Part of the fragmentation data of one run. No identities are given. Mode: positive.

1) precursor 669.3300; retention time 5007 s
m/z = 340.1400 535.0526 551.0645 552.7742 566.9003 609.1528 610.0531 611.2866 650.8795 651.9283 652.5765
Relative intensity = 5 4 13 100 5 5 5 9 11 15 16

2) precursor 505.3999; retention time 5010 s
m/z = 109.1154 265.3050 374.4446 389.1591 417.4308 420.3141 421.2566 429.4817 443.3190 445.5065 446.4609 447.4108 448.6968 461.4746 463.3520 469.4801 470.3441 478.4298 487.5498 488.4732 489.3649 497.0989
Relative intensity = 7 6 6 8 13 10 9 7 6 32 12 20 6 17 9 12 6 8 100 30 7 28

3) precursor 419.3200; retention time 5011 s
m/z = 149.0232 359.8409 360.8387
Relative intensity = 13 5 100

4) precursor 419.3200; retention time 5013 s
m/z = 149.0793 275.2131 293.3469 359.4005 360.8917 361.6887
Relative intensity = 22 100 34 20 13 4

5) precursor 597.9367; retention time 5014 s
m/z = 369.2954 422.4966 439.5244 466.9770 482.5518 497.5767 512.6711 513.4736 526.0513 535.6603 537.6093 538.4506 539.5996 540.6409 553.7864 562.7485 567.7320 576.3850 579.8043 580.5298 581.6240 589.4158
Relative intensity = 10 8 14 19 9 11 11 63 12 10 41 40 14 14 14 45 14 12 77 100 65 11

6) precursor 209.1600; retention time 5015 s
m/z = 149.0909 167.0201 191.1245 192.1949
Relative intensity = 64 34 100 14

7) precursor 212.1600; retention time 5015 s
m/z = 58.0421 108.1089 109.1232 116.1480 123.1642 126.0878 139.1860 140.1799 153.1852 170.2026 178.1631 192.9384 194.2038
Relative intensity = 6 12 4 5 7 51 59 96 53 64 7 8 100

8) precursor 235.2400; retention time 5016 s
m/z = 132.9979 138.1567 138.9641 151.1311 152.1919 175.2261 178.2213 178.9987 193.1186
Relative intensity = 6 100 5 5 8 44 89 13 88

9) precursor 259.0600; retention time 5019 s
m/z = 110.0995 129.0930 133.1257 134.1777 139.0370 147.1567 157.1436 163.2090 167.1804 197.0546 199.1355 200.2153 202.2272 214.2250 215.2122 216.2379 217.2139 218.0405 227.2564 229.2433 241.2507 242.2418
Relative intensity = 6 5 6 5 4 10 6 9 9 5 39 24 28 7 20 12 20 6 9 64 100 13

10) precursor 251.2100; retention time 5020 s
m/z = 138.1397 139.1063 140.0528 153.1775 154.1797 194.2324 209.2400 233.2748 234.2448
Relative intensity = 7 15 5 17 100 36 9 39 17

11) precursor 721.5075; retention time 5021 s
m/z = 184.1678 578.7664 580.7418 589.3811 595.5669 597.7791 605.3041 623.6548 629.8330 633.2876 636.3550 637.3303 660.8401 661.6666 663.0109 663.7549 677.7389 685.4990 703.0621 703.7937 704.7090 712.7889
Relative intensity = 43 16 26 12 44 26 15 20 15 15 39 17 32 45 17 23 12 22 71 100 53 13

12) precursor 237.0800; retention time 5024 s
m/z = 116.9680 134.9785 195.0358 237.0828
Relative intensity = 36 4 100 11

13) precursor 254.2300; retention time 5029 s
m/z = 152.1461 153.1469 154.1881 179.2118 196.2198 197.2283 198.0690 208.2598 210.2593 226.2731 237.2909
Relative intensity = 17 7 24 13 100 68 4 5 11 5 59

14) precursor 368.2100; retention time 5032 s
m/z = 132.1763 308.2895 310.3232 351.3362
Relative intensity = 100 5 4 7

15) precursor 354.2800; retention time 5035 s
m/z = 103.0905 118.1339 175.1709 294.3393 337.3414
Relative intensity = 100 38 74 5 43

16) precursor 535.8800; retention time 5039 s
m/z = 149.0448 167.0554 221.0839 223.0629 239.0944 281.0510 299.0616 302.9074 320.9190 322.9144 341.0183 344.9761 358.8433 359.0285 392.8506 415.0363 417.8568 433.8512 434.8595 451.8623 476.8699 503.1070
Relative intensity = 32 10 8 6 5 43 75 7 15 10 6 9 11 12 5 40 48 6 8 12 100 8

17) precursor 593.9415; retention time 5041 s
m/z = 400.3832 419.9307 476.9793 508.7925 509.4955 533.9657 534.7899 535.7297 536.7755 548.8094 550.0925 551.4822 552.4738 557.9904 575.8104 576.9310 577.9338 585.3105 586.1237
Relative intensity = 6 11 4 8 6 100 13 12 5 6 10 7 8 5 38 56 5 22 7

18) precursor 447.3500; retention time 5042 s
m/z = 99.1323 141.0662 149.0786 235.1951 289.1191 307.2282 363.2177 387.3637 389.3418 429.4012 430.3029 431.2850
Relative intensity = 12 50 8 11 100 25 4 6 7 27 15 45

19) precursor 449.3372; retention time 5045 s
m/z = 279.2500 290.6841 305.2987 321.3710 364.4029 367.3591 374.4301 387.4459 389.3155 390.2772 391.4502 392.3844 393.4157 403.4963 405.3104 407.2796 413.4943 421.6593 430.9493 432.4774 433.3155 440.8098
Relative intensity = 18 18 18 18 34 18 56 27 57 27 100 34 19 47 36 48 18 37 36 91 32 37

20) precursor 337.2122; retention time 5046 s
m/z = 179.2169 249.1911 277.2887 278.2874 279.2746 291.3091 294.2723 301.3188 309.1906 319.2921 320.3448
Relative intensity = 10 10 38 6 15 9 6 6 5 100 17

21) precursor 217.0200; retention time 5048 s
m/z = 129.0755 143.1379 143.9922 155.0725 156.1760 157.1466 173.2089 183.0805 189.2189 199.2106 200.2263 200.8607
Relative intensity = 8 22 5 42 24 100 50 9 14 87 17 5

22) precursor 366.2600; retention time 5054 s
m/z = 97.0978 99.9566 123.1169 154.1199 155.8994 175.9453 195.0868 309.7112
Relative intensity = 17 14 28 100 18 18 19 17

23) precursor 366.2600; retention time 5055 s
m/z = 168.1909 174.2206 207.2420 222.1566 277.3263 280.8998 282.2353 291.7543 307.3449 308.3503 309.2399 318.3916 324.3975 325.2796 336.7428 349.4112 350.1286
Relative intensity = 8 6 9 14 8 10 8 22 30 34 22 14 17 8 6 100 7

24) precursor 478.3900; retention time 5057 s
m/z = 263.9015 304.9040 322.9144 359.8419 360.8387 418.8553 419.8523
Relative intensity = 5 14 30 6 32 26 100

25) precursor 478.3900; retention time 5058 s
m/z = 322.3909 335.3857 337.3896 357.3430 360.0862 375.3495 377.2760 379.3785 393.2956 394.2060 405.7328 419.9805 420.7382 424.0446 434.3573 435.4089 442.2889 443.3375 448.4263 451.4320 460.5359 461.4969
Relative intensity = 5 6 9 9 14 9 5 6 22 28 10 36 23 6 7 6 19 11 5 5 100 71

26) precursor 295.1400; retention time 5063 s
m/z = 139.0121 141.1132 178.2228 193.1059 195.1594 198.1917 212.2581 236.2670 239.2293 249.3140 253.1755 254.7678 260.2088 263.2972 279.1590
Relative intensity = 22 32 46 7 100 35 11 28 52 15 8 7 23 8 16

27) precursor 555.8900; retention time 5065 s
m/z = 181.2035 299.3037 367.4400 371.3421 387.4330 410.4511 411.2146 452.2173 470.4261 471.3616 495.2604 496.4301 497.4710 498.4323 511.7338 512.5284 519.8965 521.0225 527.3368 537.6060 538.6986 539.6559
Relative intensity = 7 7 12 36 8 6 8 8 19 36 29 28 18 7 12 12 10 7 9 50 100 84

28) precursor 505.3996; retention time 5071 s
m/z = 281.2975 283.2179 324.3700 336.1005 363.3785 393.3997 401.2508 403.4763 417.7029 420.3514 421.2362 445.4173 446.4969 447.5167 448.7609 461.5230 462.8061 463.5395 486.6909 487.5724 488.4853 489.2928
Relative intensity = 6 5 5 5 8 10 5 11 9 18 15 39 5 28 7 5 11 5 8 100 17 10

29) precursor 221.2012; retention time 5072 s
m/z = 118.1377 122.1465 122.9573 125.1286 136.1128 137.0152 138.1709 147.1883 149.1326 161.1961 162.2102 163.0141 164.1156 165.1067 166.0847 177.1018 193.2408 203.1650 204.1918
Relative intensity = 27 8 4 4 17 11 100 6 5 23 5 8 84 14 8 10 4 62 26

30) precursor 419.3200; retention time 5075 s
m/z = 149.0234 359.8355 360.8389
Relative intensity = 19 5 100

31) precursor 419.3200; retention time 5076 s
m/z = 127.1238 149.0790 221.2715 275.2407 293.3105 334.8706 359.2906 361.3698 401.4690 402.3937
Relative intensity = 75 14 5 100 36 4 15 7 38 16

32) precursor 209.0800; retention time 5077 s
m/z = 149.0694 152.1921 153.1352 164.1150 167.0770 168.0771 181.1924 191.0875 192.1374
Relative intensity = 69 20 5 4 42 5 6 100 12

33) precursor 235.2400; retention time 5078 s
m/z = 118.1574 138.1546 165.2140 193.1802 217.2437
Relative intensity = 100 21 5 18 16

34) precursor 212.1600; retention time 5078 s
m/z = 111.1234 126.0235 139.0868 140.1485 140.8282 142.0009 151.1856 156.1082 169.1830 178.2277
Relative intensity = 5 61 73 100 25 5 14 11 9 6

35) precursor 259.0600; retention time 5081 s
m/z = 98.1355 129.1084 137.0989 139.9619 143.0653 157.1153 160.0997 165.2158 185.2237 195.8760 198.1793 199.1864 200.1953 202.2491 211.2656 217.2447 229.2397 240.2988 242.2795 257.2870
Relative intensity = 6 13 5 7 5 5 9 6 100 6 43 25 26 27 6 17 37 44 19 4

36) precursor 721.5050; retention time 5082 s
m/z = 184.2039 509.6683 533.6565 551.5358 571.8539 580.9113 595.6710 597.8195 606.1919 636.1404 636.9447 642.5784 647.0647 660.8054 661.5144 663.4432 685.1882 685.9330 686.7831 703.0751 703.9117 704.7971
Relative intensity = 42 13 16 11 15 13 58 28 12 21 38 11 14 18 38 19 10 11 16 40 100 46

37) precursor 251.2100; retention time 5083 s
m/z = 154.1948 154.8769 175.2260 180.1620 193.2261 194.2482 195.1268
Relative intensity = 100 5 4 17 9 25 5

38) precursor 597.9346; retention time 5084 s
m/z = 370.2495 371.3503 428.1261 467.6628 469.4369 485.4175 509.7215 512.8610 515.2825 516.2647 535.1619 537.4689 538.3127 539.0432 539.6556 551.6815 553.5174 554.4435 575.5336 579.6357 580.6370 581.7151
Relative intensity = 9 10 9 8 9 10 10 37 11 9 8 25 38 9 20 14 15 8 9 100 92 68

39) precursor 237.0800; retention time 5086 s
m/z = 116.9680 195.0359 237.0829
Relative intensity = 35 100 11

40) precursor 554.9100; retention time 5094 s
m/z = 422.1308 436.3370 443.2433 469.4841 470.3532 481.7282 494.4991 495.3446 496.4637 497.4368 510.0572 511.4227 519.7795 524.3475 536.7000 537.8190 538.8303
Relative intensity = 4 4 4 7 10 4 21 32 9 12 8 10 5 6 49 100 8

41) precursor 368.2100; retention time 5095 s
m/z = 132.1375 350.3149 351.2925
Relative intensity = 100 17 10

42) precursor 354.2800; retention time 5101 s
m/z = 103.1057 118.1372 175.1646 294.2568 337.3512
Relative intensity = 100 40 86 4 55

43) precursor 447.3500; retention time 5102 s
m/z = 85.1179 99.1105 141.0980 149.0497 235.2181 289.2192 307.2688 362.1463 363.2493 373.1853 387.3100 389.3283 403.2793 411.4057 429.4539 431.2353
Relative intensity = 11 10 89 8 9 100 35 5 6 4 18 8 4 6 25 38

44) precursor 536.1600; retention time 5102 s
m/z = 149.0446 167.0552 221.0839 223.0632 261.9058 281.0508 299.0614 302.9084 304.9036 320.9189 322.9143 341.0166 344.9756 358.8434 359.0279 392.8499 415.0360 417.8566 433.8503 434.8598 451.8622 476.8696
Relative intensity = 52 18 10 10 7 54 100 16 7 32 16 7 27 26 16 14 38 100 8 11 14 73

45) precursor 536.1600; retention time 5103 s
m/z = 281.1695 417.9916 436.0163 476.0430 477.0705 503.2615 517.5848 519.2298
Relative intensity = 18 7 6 9 10 31 4 100

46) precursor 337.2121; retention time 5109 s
m/z = 109.1507 139.0487 151.1809 174.8262 179.0871 198.1830 224.2539 229.9709 253.2327 279.3346 280.3523 290.2008 292.1253 296.2422 309.3659 310.7170 321.1590 327.7412
Relative intensity = 13 12 49 29 64 18 40 22 48 100 47 19 28 34 18 15 14 43

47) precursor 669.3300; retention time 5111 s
m/z = 283.3477 340.2785 550.9867 552.7841 584.3889 609.9280 611.1101 650.8323 651.6846 652.5419
Relative intensity = 5 5 7 100 5 6 8 6 15 19

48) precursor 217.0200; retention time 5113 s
m/z = 129.0937 143.1640 147.0086 155.1895 156.1555 158.1874 158.8938 173.1209 174.2075 176.1429 187.9747 199.1483 200.2205 201.1831
Relative intensity = 18 20 6 44 60 57 10 68 14 52 5 100 48 8

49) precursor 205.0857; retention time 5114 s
m/z = 138.1357 146.9702 163.1396 164.0935 187.1497 188.1762 201.7894
Relative intensity = 11 9 100 11 57 55 5

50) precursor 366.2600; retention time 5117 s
m/z = 108.0902 154.1202 268.2982 281.1170 319.2165 357.6871
Relative intensity = 22 100 65 29 23 22

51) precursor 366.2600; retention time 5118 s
m/z = 204.2419 276.2466 292.3158 306.3556 307.2577 308.3630 309.3016 323.2732 324.3219 335.3546 348.4270
Relative intensity = 4 5 5 23 12 9 7 10 6 6 100

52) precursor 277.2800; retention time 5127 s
m/z = 146.1842 217.2437 221.2086 259.2356 260.1179
Relative intensity = 100 9 7 22 9

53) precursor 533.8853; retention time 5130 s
m/z = 360.2516 416.0128 417.3003 419.4224 420.0941 434.1837 448.3731 449.4722 458.3525 459.7185 473.5319 474.2837 475.1824 476.2884 489.5230 490.7416 492.5554 505.6856 515.7474 516.6599 517.6122 524.7585
Relative intensity = 6 28 10 7 7 15 7 24 6 6 29 59 67 38 10 9 7 9 100 70 25 7

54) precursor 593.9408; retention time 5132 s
m/z = 420.0099 476.0625 490.1438 533.9725 534.8625 535.7909 536.5798 549.8148 550.6494 575.7112 576.6124 577.3472 585.3572
Relative intensity = 19 6 8 100 11 9 5 4 4 23 25 12 10

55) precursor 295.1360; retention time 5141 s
m/z = 133.1561 138.1281 139.1836 141.1760 179.1886 182.2084 197.0369 224.2740 225.2199 253.1671 253.7861 267.2865 278.3456
Relative intensity = 4 20 5 5 12 29 10 5 8 12 4 7 100

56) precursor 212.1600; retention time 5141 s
m/z = 86.0704 114.1554 140.1817 141.0075 170.2055 178.2245 195.1762
Relative intensity = 8 8 100 16 37 5 26

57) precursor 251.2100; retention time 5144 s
m/z = 139.1726 152.1572 154.1729 154.9857 175.1550 193.2219 234.2958
Relative intensity = 16 4 100 8 7 13 24

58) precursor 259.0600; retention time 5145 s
m/z = 139.0243 143.1363 161.1092 162.1690 163.1157 185.0773 185.8886 211.2414 225.2418 230.0753 240.2770 241.3051
Relative intensity = 6 5 7 71 7 100 18 6 5 5 18 64

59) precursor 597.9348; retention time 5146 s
m/z = 369.4271 436.5117 443.3482 452.2735 455.3396 467.4687 469.8077 495.3818 511.9647 513.3267 524.5653 525.7148 534.6782 535.5560 537.7369 538.5575 539.6437 540.5500 541.7968 579.6348 580.6315 581.6992
Relative intensity = 10 11 9 9 16 13 8 8 11 67 17 10 8 9 21 8 38 26 8 68 100 40

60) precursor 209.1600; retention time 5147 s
m/z = 149.0788 149.8215 167.0351 191.0705 192.1638
Relative intensity = 82 9 48 100 12

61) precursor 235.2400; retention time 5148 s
m/z = 135.1575 136.1683 138.1618 152.1779 153.1865 175.1646 175.9563 179.2036 193.0217 193.8367
Relative intensity = 6 14 100 11 32 36 8 7 86 12

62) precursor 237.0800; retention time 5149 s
m/z = 116.9680 195.0359 237.0829
Relative intensity = 36 100 11

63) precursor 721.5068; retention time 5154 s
m/z = 185.2083 537.3488 575.2617 576.5721 580.8892 581.8453 595.5504 597.7526 605.2791 606.7460 623.7966 633.3148 636.3424 661.1593 661.8533 662.7805 663.7844 677.5508 679.7434 685.9395 703.8844 704.6755
Relative intensity = 20 13 13 13 33 12 33 30 13 14 22 17 43 25 43 18 25 27 22 13 100 30

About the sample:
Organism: Homo sapiens
Instrument: LTQ Orbitrap Velos
Sample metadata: time: 48 h; treatment: mock infection; method: lipidomics LC-MS/MS positive mode, HSS T3 column, LTQ Orbitrap Velos; material: primary human airway epithelial cells
Data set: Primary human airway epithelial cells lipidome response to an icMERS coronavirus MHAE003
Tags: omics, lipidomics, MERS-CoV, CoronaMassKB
